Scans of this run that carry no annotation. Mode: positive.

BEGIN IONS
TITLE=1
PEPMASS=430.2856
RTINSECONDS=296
430.2833 100
387.2314 23
202.1027 10
113.0964 9
149.9853 8
249.1077 8
217.0279 8
331.2130 8
151.1064 7
222.0730 7
END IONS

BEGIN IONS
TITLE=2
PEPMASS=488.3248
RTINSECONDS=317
488.3265 100
446.2731 30
156.0698 14
445.2815 14
275.1646 14
312.7827 13
259.8511 12
485.3071 11
172.0689 11
447.2779 11
END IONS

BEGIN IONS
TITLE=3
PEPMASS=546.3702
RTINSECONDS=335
546.3688 100
503.3228 21
215.1311 10
504.3294 9
82.9637 8
315.0094 7
252.9034 7
163.0603 7
313.0190 7
END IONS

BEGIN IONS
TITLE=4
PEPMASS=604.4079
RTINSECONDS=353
604.4134 100
561.3542 20
274.9763 10
560.9213 8
279.1530 8
352.9638 8
345.0063 8
369.1456 7
562.3672 5
END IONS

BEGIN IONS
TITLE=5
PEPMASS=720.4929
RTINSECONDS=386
720.4920 100
302.8399 11
95.0409 10
209.1591 10
567.2789 10
184.0700 10
447.2082 10
168.0827 9
495.6944 9
295.0960 9
371.9382 9
678.3961 8
622.0131 5
END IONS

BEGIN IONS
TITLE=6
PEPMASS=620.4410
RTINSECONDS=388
620.4427 100
540.0067 80
475.9965 31
558.0158 28
477.9862 28
413.9784 16
290.9330 14
393.9701 12
331.9516 12
415.9736 11
204.9781 11
455.9886 11
353.9553 10
541.0081 10
291.9366 9
354.9401 9
247.9292 8
333.9452 7
226.9818 7
391.9751 7
329.9595 6
269.9393 6
373.9691 6
327.9559 6
311.9403 6
351.9548 6
206.9737 6
494.0020 6
END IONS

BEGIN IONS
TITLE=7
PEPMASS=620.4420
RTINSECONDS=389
620.4421 100
540.0062 77
393.9695 28
558.0172 27
413.9729 27
477.9921 25
541.0051 15
475.9908 13
331.9511 13
455.9818 13
395.9650 13
415.9683 11
333.9522 10
311.9538 9
373.9637 9
271.9327 9
478.9777 9
267.9420 8
274.9308 8
288.9272 8
329.9641 7
477.0027 7
168.0004 7
351.9595 7
457.9813 6
270.9166 6
411.9839 6
371.9642 6
END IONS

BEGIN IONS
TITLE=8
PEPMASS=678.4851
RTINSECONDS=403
678.4852 100
556.2719 2
675.3571 2
357.2423 2
117.1153 1
140.9720 1
165.0525 1
227.1266 1
319.2368 1
387.2360 1
380.9679 1
123.0793 1
262.1228 1
675.5677 1
675.4224 1
END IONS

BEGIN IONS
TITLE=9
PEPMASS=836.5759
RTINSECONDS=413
836.5805 100
575.5027 10
479.2113 10
207.0991 9
184.0707 8
663.6372 8
746.8697 8
99.0803 7
191.1464 7
265.2595 7
819.4615 7
835.0322 5
END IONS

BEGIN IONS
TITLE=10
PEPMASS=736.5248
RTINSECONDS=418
735.5223 100
736.5258 49
735.6414 1
736.3353 1
735.7217 1
736.3722 1
END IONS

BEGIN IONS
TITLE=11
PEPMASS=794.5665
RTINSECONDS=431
794.5665 100
184.0726 1
END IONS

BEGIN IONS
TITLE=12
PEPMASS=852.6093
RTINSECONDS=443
852.6089 100
174.1546 2
211.1016 2
850.6284 2
848.6476 2
246.0810 2
850.9821 2
115.1125 2
290.2379 1
175.1514 1
729.2277 1
849.4027 1
231.1963 1
411.8369 1
454.2475 1
831.5861 1
117.0899 1
123.1169 1
283.0181 1
397.1751 1
850.9042 1
849.6606 1
575.5013 1
263.2476 1
END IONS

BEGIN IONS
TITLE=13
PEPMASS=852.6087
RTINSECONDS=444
852.6076 100
575.5087 2
173.1543 2
850.5497 1
END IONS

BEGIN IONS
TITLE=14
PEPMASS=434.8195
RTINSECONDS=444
387.2699 100
105.0081 78
91.0551 73
227.1265 73
134.0669 69
197.0782 69
124.0466 65
215.1224 65
219.0394 61
273.1633 61
311.2202 61
135.0784 59
175.1338 59
249.1048 59
288.1482 59
382.8163 59
385.2476 59
117.0923 57
390.2568 47
369.2611 45
389.2498 43
END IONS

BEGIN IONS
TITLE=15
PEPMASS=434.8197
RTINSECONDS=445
313.1936 100
371.2456 90
249.1009 84
429.2914 76
389.2568 65
118.0892 63
311.2269 63
87.0487 54
261.1595 51
115.1152 47
117.0895 47
387.2801 47
173.1506 46
205.1116 46
329.2193 46
427.2956 46
197.1173 44
255.1506 44
319.1904 44
95.0845 38
331.2063 38
372.2494 35
273.1544 34
END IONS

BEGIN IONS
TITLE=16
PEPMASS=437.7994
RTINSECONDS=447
437.8021 100
428.2969 28
195.9721 23
175.1549 20
271.0970 20
147.0151 19
257.0947 19
109.0626 19
125.0801 19
372.2387 17
388.2882 16
390.2599 16
115.1123 14
END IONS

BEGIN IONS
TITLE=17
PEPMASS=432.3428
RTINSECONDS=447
158.9617 100
310.3466 95
249.1142 85
295.1541 77
189.1445 75
369.2620 65
173.1551 60
175.1348 60
405.2103 58
429.2841 50
END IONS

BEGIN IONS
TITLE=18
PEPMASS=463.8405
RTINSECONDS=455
369.2610 100
118.0978 80
191.0692 80
233.1776 80
427.3266 80
313.2017 76
429.2913 73
445.2390 65
447.2918 65
190.1152 64
250.0705 64
115.0745 62
173.1522 62
151.0971 60
174.1573 60
231.1936 60
287.1146 60
97.1040 58
147.0802 55
213.1203 55
281.0829 55
329.2224 55
195.0754 51
END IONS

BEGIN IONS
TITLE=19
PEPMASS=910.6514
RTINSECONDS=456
910.6511 100
173.1537 4
174.1552 1
906.7056 1
END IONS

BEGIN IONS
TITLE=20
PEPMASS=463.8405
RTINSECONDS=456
369.2640 100
447.2905 69
429.2776 67
371.2440 66
173.1532 66
273.1675 65
139.0726 63
331.2069 60
389.2488 56
311.2162 49
447.2452 48
233.1696 43
313.1978 43
370.2590 40
387.2639 40
117.0908 38
92.9556 35
174.1573 33
END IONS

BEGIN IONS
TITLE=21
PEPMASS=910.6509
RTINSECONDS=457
910.6517 100
906.6971 1
173.1536 1
END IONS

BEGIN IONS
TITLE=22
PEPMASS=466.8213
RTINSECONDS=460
466.8225 100
313.2000 15
331.2138 14
447.3018 13
427.2962 13
445.3092 13
273.1634 12
203.1093 12
371.2384 12
369.2684 12
249.1866 11
155.0616 11
139.1432 10
173.1520 10
315.1368 10
117.0873 10
237.0773 10
221.1164 10
332.2109 10
194.0899 9
194.9342 9
312.2305 9
258.0729 9
END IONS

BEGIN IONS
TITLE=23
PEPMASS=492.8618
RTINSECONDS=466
429.2774 100
115.1124 82
175.1339 77
387.2757 70
447.2929 70
173.1538 58
128.0847 51
117.0914 50
427.3066 45
371.2428 44
192.0230 40
115.0656 38
194.9426 36
273.1801 36
104.9347 35
313.0968 35
373.2490 35
87.0450 33
113.0542 33
115.0961 32
369.2567 32
END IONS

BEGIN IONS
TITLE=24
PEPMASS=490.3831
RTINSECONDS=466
173.1539 100
117.0904 66
369.2588 57
389.2476 53
115.1127 46
371.2425 46
312.2235 41
331.2115 40
430.2861 39
387.2704 36
247.9088 34
313.1961 33
427.3085 33
311.2154 32
290.1565 31
233.1730 30
445.3156 30
428.3260 30
401.2647 28
429.2830 27
307.1036 26
445.2478 25
471.2713 25
403.0099 24
486.3449 23
END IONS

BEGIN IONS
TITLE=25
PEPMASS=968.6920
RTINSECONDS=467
968.6937 100
173.1530 2
964.7391 2
965.7453 2
174.1595 1
115.1072 1
231.1942 1
END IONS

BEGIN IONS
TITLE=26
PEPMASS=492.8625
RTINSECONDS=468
173.1539 100
115.1107 47
311.2174 43
117.0913 40
369.2592 26
445.3113 25
371.2411 22
485.3535 21
387.2688 21
429.2802 21
487.3232 20
331.2052 18
427.3023 18
231.1936 18
447.2942 15
175.1355 15
233.1800 13
389.2531 13
313.1984 11
END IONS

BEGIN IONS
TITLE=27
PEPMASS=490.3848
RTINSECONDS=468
117.0910 100
173.1528 82
115.1118 75
429.2809 74
371.2386 63
311.2181 43
427.2992 37
369.2624 36
487.3245 34
445.3135 32
233.1710 32
389.2527 31
231.1997 31
174.1589 28
448.3019 25
118.0958 21
313.1950 21
215.1255 20
388.2797 20
387.2643 19
115.0714 19
447.2962 17
175.1353 15
END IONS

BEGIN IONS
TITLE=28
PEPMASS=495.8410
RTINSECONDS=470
495.8404 100
369.2547 5
389.2536 4
173.1530 4
311.2191 4
487.3251 3
429.2810 3
371.2390 3
331.2077 3
115.1103 3
273.1634 3
430.2868 2
447.2899 2
387.2730 2
485.3371 2
445.3162 2
428.3024 2
488.3269 2
427.3005 2
448.2970 2
END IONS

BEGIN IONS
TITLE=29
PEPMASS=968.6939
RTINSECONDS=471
968.6948 100
173.1528 1
965.7422 1
END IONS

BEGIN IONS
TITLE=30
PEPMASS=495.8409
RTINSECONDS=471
495.8418 100
429.2805 9
427.3010 5
387.2713 5
371.2448 5
389.2510 5
311.2180 4
255.1534 4
173.1528 4
115.1136 4
487.3224 4
331.2064 4
329.2295 3
445.3097 3
485.3440 3
117.0904 3
447.2983 3
369.2603 3
END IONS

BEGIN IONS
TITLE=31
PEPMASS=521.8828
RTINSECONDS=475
173.1562 100
115.1144 91
299.3508 91
506.3456 65
117.0878 61
270.3221 54
375.1944 53
389.2509 53
371.2388 51
220.9091 50
97.0687 49
485.3202 49
487.3279 45
507.4192 43
239.1269 42
175.1101 41
255.1316 41
427.2975 41
520.3708 41
87.0424 35
311.2184 35
233.1735 32
END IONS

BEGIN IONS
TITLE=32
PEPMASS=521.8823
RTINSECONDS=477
117.0906 100
173.1530 86
231.1962 81
505.3295 63
371.2337 58
175.1345 49
369.2611 48
387.2704 45
115.1126 38
311.2197 32
429.2831 31
427.3035 27
233.1759 27
135.1003 26
313.2028 24
487.3181 24
END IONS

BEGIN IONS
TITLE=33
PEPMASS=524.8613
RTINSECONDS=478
524.8626 100
522.5972 10
173.1530 6
371.2411 4
369.2605 3
387.2725 3
485.3424 3
115.1108 3
389.2506 3
505.3358 2
117.0915 2
447.2865 2
427.3026 2
313.1996 2
429.2833 2
231.1962 2
430.2866 2
445.3134 2
311.2228 2
END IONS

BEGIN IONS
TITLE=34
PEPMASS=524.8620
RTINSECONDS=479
524.8625 100
522.5950 6
173.1534 4
369.2591 3
371.2407 3
429.2841 2
447.2907 2
505.3332 2
387.2686 2
311.2200 2
430.2835 2
503.3510 2
389.2507 1
445.3069 1
115.1130 1
506.3405 1
END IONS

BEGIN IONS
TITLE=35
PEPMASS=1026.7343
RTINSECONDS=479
1026.7349 100
173.1545 2
1022.7806 2
174.1566 2
1023.7925 1
115.1117 1
END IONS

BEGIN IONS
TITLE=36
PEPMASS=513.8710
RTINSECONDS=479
173.1530 100
117.0902 73
115.1104 55
371.2381 52
311.2206 52
429.2821 49
369.2614 48
430.2863 30
231.1962 28
175.1338 26
387.2677 26
427.3041 25
485.3405 24
445.3159 23
446.3200 23
487.3295 20
174.1589 20
233.1762 16
503.3571 16
312.2315 15
372.2412 15
313.1980 14
329.2282 14
428.3076 14
370.2649 13
255.1575 13
115.0756 12
504.3543 12
END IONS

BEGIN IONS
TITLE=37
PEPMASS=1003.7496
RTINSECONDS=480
173.1537 100
115.1115 50
231.1961 29
117.0912 26
174.1559 15
233.1736 11
175.1329 10
101.0965 7
159.1423 6
289.2284 6
235.1282 5
99.0794 4
115.0791 4
173.1839 4
247.1851 4
588.5532 4
232.1989 4
END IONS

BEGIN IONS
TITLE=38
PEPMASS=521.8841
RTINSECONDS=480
173.1534 100
117.0908 61
115.1121 50
369.2614 36
311.2195 35
429.2806 31
371.2408 28
505.3360 28
231.1949 22
233.1741 22
427.3031 21
487.3219 21
445.3118 19
447.2927 18
331.2094 16
313.1988 16
387.2682 16
485.3448 15
389.2508 15
174.1566 14
273.1675 13
503.3537 13
175.1319 12
END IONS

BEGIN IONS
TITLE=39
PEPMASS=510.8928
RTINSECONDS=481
173.1532 100
117.0911 79
233.1764 52
175.1333 46
369.2613 44
115.1115 38
311.2229 32
427.3024 31
445.3149 31
115.0750 24
485.3439 24
329.2268 24
487.3227 22
174.1539 21
347.2828 19
231.1932 18
371.2387 17
503.3581 16
387.2707 14
429.2824 14
331.2156 14
313.1985 13
446.3154 12
447.2985 12
372.2398 12
486.3557 11
87.0443 11
255.1556 11
END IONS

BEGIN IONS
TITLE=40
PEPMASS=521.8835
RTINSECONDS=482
173.1529 100
115.1117 55
117.0903 54
371.2409 32
429.2816 31
369.2585 30
427.3057 29
311.2177 28
505.3340 28
231.1971 27
387.2696 26
487.3318 25
447.2918 22
389.2506 21
313.2009 20
233.1749 19
485.3448 17
503.3535 17
445.3158 15
END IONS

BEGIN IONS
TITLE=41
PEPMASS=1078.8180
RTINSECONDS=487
173.1531 100
1078.8156 55
231.1945 41
115.1116 28
117.0908 23
289.2380 14
174.1555 13
233.1740 11
175.1327 10
232.1995 6
157.1213 6
347.2776 6
291.2178 5
116.1141 4
189.1492 4
END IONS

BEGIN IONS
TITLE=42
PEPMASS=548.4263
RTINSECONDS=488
173.1535 100
117.0908 90
298.3460 82
231.1954 48
115.1117 46
175.1329 32
233.1739 29
369.2614 25
429.2812 24
371.2411 21
505.3307 19
387.2723 18
311.2185 17
485.3430 16
115.0750 16
299.3536 14
389.2523 14
447.2960 14
427.3014 13
174.1571 13
487.3232 12
157.1210 12
503.3553 12
445.3140 12
296.3311 11
313.1998 9
116.1144 9
END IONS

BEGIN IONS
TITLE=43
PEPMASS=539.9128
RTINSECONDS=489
117.0916 100
173.1526 91
369.2614 56
429.2803 46
175.1325 40
233.1749 37
115.1111 35
311.2188 34
371.2401 27
231.1954 24
387.2688 23
427.3057 20
115.0749 18
445.3113 18
329.2332 15
428.3078 14
536.6077 14
313.1992 13
446.3067 12
485.3436 12
193.1431 12
99.0839 11
312.2176 11
487.3330 11
503.3507 11
424.3213 10
209.0815 10
537.6198 10
END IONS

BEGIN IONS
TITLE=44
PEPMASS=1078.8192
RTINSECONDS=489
173.1537 100
1078.8185 60
231.1951 36
115.1115 34
117.0907 15
174.1571 12
175.1328 12
289.2365 10
233.1751 9
232.1988 4
347.2770 4
291.2162 4
END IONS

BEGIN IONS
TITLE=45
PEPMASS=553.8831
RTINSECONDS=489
553.8837 100
551.6315 60
550.6279 53
173.1535 5
298.3463 3
END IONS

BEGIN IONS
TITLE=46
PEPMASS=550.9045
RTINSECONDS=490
173.1530 100
115.1115 62
117.0912 56
298.3464 39
371.2390 31
311.2182 29
369.2608 27
429.2821 24
231.1934 21
233.1740 16
505.3333 16
445.3132 16
387.2704 15
175.1324 15
485.3442 14
487.3206 13
447.2917 12
427.3020 12
389.2525 11
313.1991 9
END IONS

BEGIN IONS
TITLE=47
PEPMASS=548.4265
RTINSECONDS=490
173.1534 100
117.0909 58
115.1117 38
298.3461 29
233.1734 22
231.1948 21
175.1326 20
369.2615 18
429.2818 17
311.2190 17
371.2390 15
487.3235 11
174.1568 11
387.2710 10
505.3346 9
427.3043 8
543.3824 8
115.0761 8
313.1977 8
485.3463 7
447.2964 7
389.2505 7
331.2105 7
503.3532 6
430.2849 6
445.3138 6
289.2362 5
END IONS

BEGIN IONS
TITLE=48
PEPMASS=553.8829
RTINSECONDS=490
553.8834 100
550.6279 35
551.6309 33
173.1532 4
298.3478 2
369.2610 2
115.1112 2
429.2814 2
371.2408 1
END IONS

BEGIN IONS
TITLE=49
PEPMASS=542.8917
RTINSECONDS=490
173.1533 100
117.0909 74
369.2623 42
429.2813 40
115.1110 33
371.2401 26
387.2733 25
175.1337 25
485.3422 24
487.3242 24
445.3140 18
503.3536 17
427.3052 17
311.2190 14
231.1943 12
233.1735 10
313.1989 10
430.2837 9
428.3057 9
255.1583 9
118.0946 9
488.3276 9
174.1577 9
372.2399 8
115.0741 8
370.2612 7
END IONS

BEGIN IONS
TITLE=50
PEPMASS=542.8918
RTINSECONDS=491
173.1532 100
117.0904 75
115.1109 67
311.2177 54
429.2825 50
175.1327 48
369.2592 35
387.2691 33
427.3020 29
371.2380 29
485.3421 22
445.3108 21
233.1743 21
430.2837 19
487.3203 19
118.0951 15
370.2639 14
99.0799 14
313.1963 14
329.2259 14
231.1930 13
503.3558 12
115.0757 12
174.1565 10
255.1543 10
501.3373 10
488.3293 10
273.1658 9
END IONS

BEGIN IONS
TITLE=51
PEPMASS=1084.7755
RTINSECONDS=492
1084.7764 100
173.1525 3
1080.8197 3
115.1113 2
174.1564 2
231.1967 1
1081.8235 1
1082.8234 1
END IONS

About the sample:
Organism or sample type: Homo sapiens
Acquired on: maXis
Study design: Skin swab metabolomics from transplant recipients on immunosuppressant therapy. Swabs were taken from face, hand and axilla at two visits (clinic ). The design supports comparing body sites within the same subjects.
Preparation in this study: Skin sampled with 50% ethanol-soaked cotton swabs, extracted with 100% methanol, internal standards sulfamethizole and sulfachloropyridazine; reverse-phase C18 LC-MS, ESI positive, maXis Impact HD.
Side: Right
Clinical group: transplant recipients, chronic illness
Method: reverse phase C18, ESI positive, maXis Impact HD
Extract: methanol 100%
Treatment: immunosuppressant therapy after organ transplant
Material: axilla skin swab
Time: clinic visit
Title: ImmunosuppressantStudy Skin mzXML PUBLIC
